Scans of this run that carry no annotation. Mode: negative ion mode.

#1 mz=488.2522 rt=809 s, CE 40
Top (50-100%): [129.899 / 488.253]
High (15-50%): [130.017 / 195.194 / 302.275]

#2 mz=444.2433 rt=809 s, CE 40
Top (50-100%): [444.242]
High (15-50%): [65.078 / 217.940 / 302.284 / 353.010]

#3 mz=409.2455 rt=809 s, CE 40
Top (50-100%): [59.014 / 307.695]
High (15-50%): [58.874 / 88.555 / 92.860 / 96.216 / 105.604 / 110.648]

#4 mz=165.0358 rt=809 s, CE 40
Top (50-100%): [145.030]
High (15-50%): [70.890 / 70.995 / 118.925 / 139.134 / 149.010]

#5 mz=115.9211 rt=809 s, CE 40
Top (50-100%): [115.921]
High (15-50%): [99.926]
Low (0-4%): [100.926]

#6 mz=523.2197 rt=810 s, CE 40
Top (50-100%): [68.575 / 75.815 / 76.597 / 391.502 / 455.204 / 505.211]
High (15-50%): [61.859 / 71.176]

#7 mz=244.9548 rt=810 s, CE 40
Top (50-100%): [142.925]
High (15-50%): [244.955]
Mid (4-15%): [143.926]

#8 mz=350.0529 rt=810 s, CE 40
Top (50-100%): [94.686 / 118.232 / 189.183 / 218.032 / 220.283 / 278.259]
High (15-50%): [100.519]

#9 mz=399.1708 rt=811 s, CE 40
Top (50-100%): [154.948]
Mid (4-15%): [172.958 / 399.170]
Low (0-4%): [381.161]

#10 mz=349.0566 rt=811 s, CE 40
Top (50-100%): [53.061 / 73.968 / 76.970 / 80.043 / 218.031 / 281.050]

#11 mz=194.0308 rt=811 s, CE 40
Top (50-100%): [59.014 / 70.030 / 130.018]
High (15-50%): [50.065 / 63.019]

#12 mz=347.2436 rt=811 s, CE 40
Top (50-100%): [52.415 / 54.248 / 78.745 / 90.215 / 99.492 / 103.950 / 243.449 / 260.164]

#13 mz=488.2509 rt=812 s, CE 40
Top (50-100%): [302.300 / 488.249]
High (15-50%): [131.014 / 222.754 / 226.754]

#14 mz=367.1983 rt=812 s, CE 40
Top (50-100%): [126.947 / 142.925 / 213.053 / 302.867]

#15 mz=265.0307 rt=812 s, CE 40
Top (50-100%): [133.009]
High (15-50%): [131.014 / 221.024 / 265.032]
Mid (4-15%): [96.961 / 132.972 / 134.018 / 142.925 / 247.021]

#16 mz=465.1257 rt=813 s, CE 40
Top (50-100%): [116.929 / 421.118 / 465.126]
High (15-50%): [71.997 / 101.139 / 112.142]

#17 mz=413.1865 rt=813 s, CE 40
Top (50-100%): [168.964]
High (15-50%): [154.948]
Mid (4-15%): [186.974 / 413.189]
Low (0-4%): [292.265 / 363.152 / 381.159 / 397.149]

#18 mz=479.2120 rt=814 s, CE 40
Top (50-100%): [302.276 / 479.212]
High (15-50%): [71.879 / 87.903 / 117.063 / 186.864 / 206.075 / 265.756 / 266.329]

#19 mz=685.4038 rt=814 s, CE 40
Top (50-100%): [222.012 / 302.301 / 381.159]
High (15-50%): [86.034 / 91.946 / 519.194]

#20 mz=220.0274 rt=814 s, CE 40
Top (50-100%): [220.027]
Mid (4-15%): [88.006 / 89.003]
Low (0-4%): [55.007 / 86.011 / 87.007 / 117.929 / 118.926 / 143.926 / 202.015 / 202.853 / 205.123 / 205.259]

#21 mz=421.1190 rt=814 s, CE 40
Top (50-100%): [421.119]
High (15-50%): [237.871 / 251.922]
Mid (4-15%): [64.990 / 99.926 / 172.970 / 233.911 / 236.864 / 261.944 / 302.307]

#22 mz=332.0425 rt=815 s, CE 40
Top (50-100%): [142.925 / 288.036 / 302.289 / 314.034 / 332.043]
High (15-50%): [103.017]

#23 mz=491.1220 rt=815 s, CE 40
Top (50-100%): [142.925 / 302.305 / 428.469]
High (15-50%): [53.045]

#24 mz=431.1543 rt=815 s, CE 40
Top (50-100%): [116.929 / 142.925 / 160.936 / 302.282]
High (15-50%): [111.995 / 118.883 / 264.892]

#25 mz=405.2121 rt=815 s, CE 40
Top (50-100%): [90.212 / 104.905 / 168.611 / 263.793 / 313.979 / 372.595]

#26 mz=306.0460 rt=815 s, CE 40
Top (50-100%): [174.025 / 175.021 / 288.036]
High (15-50%): [130.017 / 131.014 / 244.027 / 306.046]
Mid (4-15%): [218.030 / 260.164 / 262.038 / 302.282]

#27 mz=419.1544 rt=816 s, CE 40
Top (50-100%): [99.926 / 115.921 / 116.929]
High (15-50%): [401.144 / 405.214]
Mid (4-15%): [76.917 / 202.987 / 383.136]

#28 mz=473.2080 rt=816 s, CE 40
Top (50-100%): [302.296]
High (15-50%): [70.884 / 115.921 / 244.115 / 383.142 / 390.249]

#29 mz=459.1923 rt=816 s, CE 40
Top (50-100%): [154.948]
High (15-50%): [64.042 / 148.996 / 214.915 / 302.302 / 399.171]

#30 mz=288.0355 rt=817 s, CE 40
Top (50-100%): [288.036]
Mid (4-15%): [59.014 / 103.945 / 142.927]

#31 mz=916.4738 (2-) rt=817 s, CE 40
Top (50-100%): [916.469]
High (15-50%): [147.815 / 290.089 / 302.296 / 360.117 / 459.731 / 857.993 / 1163.605]
Mid (4-15%): [143.985 / 314.355]

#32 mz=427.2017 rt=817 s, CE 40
Top (50-100%): [182.979]
High (15-50%): [60.939 / 73.075 / 86.011 / 154.947 / 168.963 / 395.173 / 406.184 / 427.197]

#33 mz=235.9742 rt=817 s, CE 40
Top (50-100%): [59.014]
Mid (4-15%): [191.985 / 235.974]
Low (0-4%): [208.951]

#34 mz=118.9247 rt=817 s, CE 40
Top (50-100%): [118.925]
Low (0-4%): [55.044 / 99.926 / 101.924 / 101.931]

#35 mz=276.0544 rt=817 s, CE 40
Top (50-100%): [130.017 / 131.014 / 276.055]
High (15-50%): [142.925 / 143.925 / 144.033 / 145.030 / 232.047]
Mid (4-15%): [133.010 / 187.032 / 233.043]

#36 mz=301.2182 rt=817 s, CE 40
Top (50-100%): [199.853 / 200.853 / 257.229 / 301.216]
High (15-50%): [59.014]

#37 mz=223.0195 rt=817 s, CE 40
Top (50-100%): [69.893 / 74.991 / 89.002 / 163.814 / 206.998]

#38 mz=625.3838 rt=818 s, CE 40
Top (50-100%): [381.160]
High (15-50%): [302.280 / 363.150 / 625.378]
Mid (4-15%): [122.855 / 315.736 / 335.875 / 609.350]

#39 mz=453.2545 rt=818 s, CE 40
Top (50-100%): [51.651 / 59.014 / 97.860 / 113.801 / 126.206 / 255.677 / 322.679]
High (15-50%): [58.486]

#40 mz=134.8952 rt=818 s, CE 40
Top (50-100%): [134.895]
Mid (4-15%): [99.926]
Low (0-4%): [71.935 / 76.077]

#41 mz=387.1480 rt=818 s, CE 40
Top (50-100%): [116.929]
High (15-50%): [343.141 / 387.149]
Mid (4-15%): [77.878 / 101.136 / 114.855 / 130.076]

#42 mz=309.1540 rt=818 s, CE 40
Top (50-100%): [309.153]
High (15-50%): [183.012]
Mid (4-15%): [177.016 / 199.851 / 223.044 / 224.056]

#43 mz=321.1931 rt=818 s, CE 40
Top (50-100%): [321.193]
High (15-50%): [76.970 / 303.182]
Mid (4-15%): [94.981 / 134.994 / 150.989 / 287.151 / 305.161]
Low (0-4%): [74.991 / 93.002 / 136.973 / 149.010 / 152.968 / 304.185]

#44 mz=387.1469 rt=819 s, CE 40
Top (50-100%): [116.929 / 387.151]
High (15-50%): [302.289 / 343.142]
Mid (4-15%): [122.859 / 183.105 / 190.933 / 209.008]

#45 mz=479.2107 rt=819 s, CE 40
Top (50-100%): [479.209]
High (15-50%): [116.275 / 208.688 / 268.042 / 471.827]

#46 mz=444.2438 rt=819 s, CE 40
Top (50-100%): [302.276 / 444.246]
High (15-50%): [81.494]
Mid (4-15%): [250.007]

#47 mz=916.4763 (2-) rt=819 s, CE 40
Top (50-100%): [916.471]
High (15-50%): [290.089 / 302.299]
Mid (4-15%): [816.331 / 999.493 / 1203.869 / 1238.644]

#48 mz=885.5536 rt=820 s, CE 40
Top (50-100%): [78.959 / 302.291 / 885.545]
High (15-50%): [159.812 / 874.840]

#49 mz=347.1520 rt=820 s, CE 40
Top (50-100%): [96.960 / 265.148]
High (15-50%): [142.925]
Mid (4-15%): [59.014 / 90.962]

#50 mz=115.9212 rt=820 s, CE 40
Top (50-100%): [115.921]
High (15-50%): [99.926]
Low (0-4%): [100.926]

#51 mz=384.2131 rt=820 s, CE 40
Top (50-100%): [59.014]
Mid (4-15%): [60.017 / 61.018 / 80.966 / 151.983 / 221.001 / 233.927 / 302.283 / 324.194]

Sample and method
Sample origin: Mus musculus
Instrument: Thermo Q Exactive HF hybrid Orbitrap
Study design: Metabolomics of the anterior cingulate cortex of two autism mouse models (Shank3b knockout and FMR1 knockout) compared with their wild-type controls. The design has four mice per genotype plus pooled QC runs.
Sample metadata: genotype: Shank3b knockout; material: anterior cingulate cortex; chromatography: Reversed phase; Thermo Hypersil GOLD aQ (100 x 2.1mm,1.9um)
Study: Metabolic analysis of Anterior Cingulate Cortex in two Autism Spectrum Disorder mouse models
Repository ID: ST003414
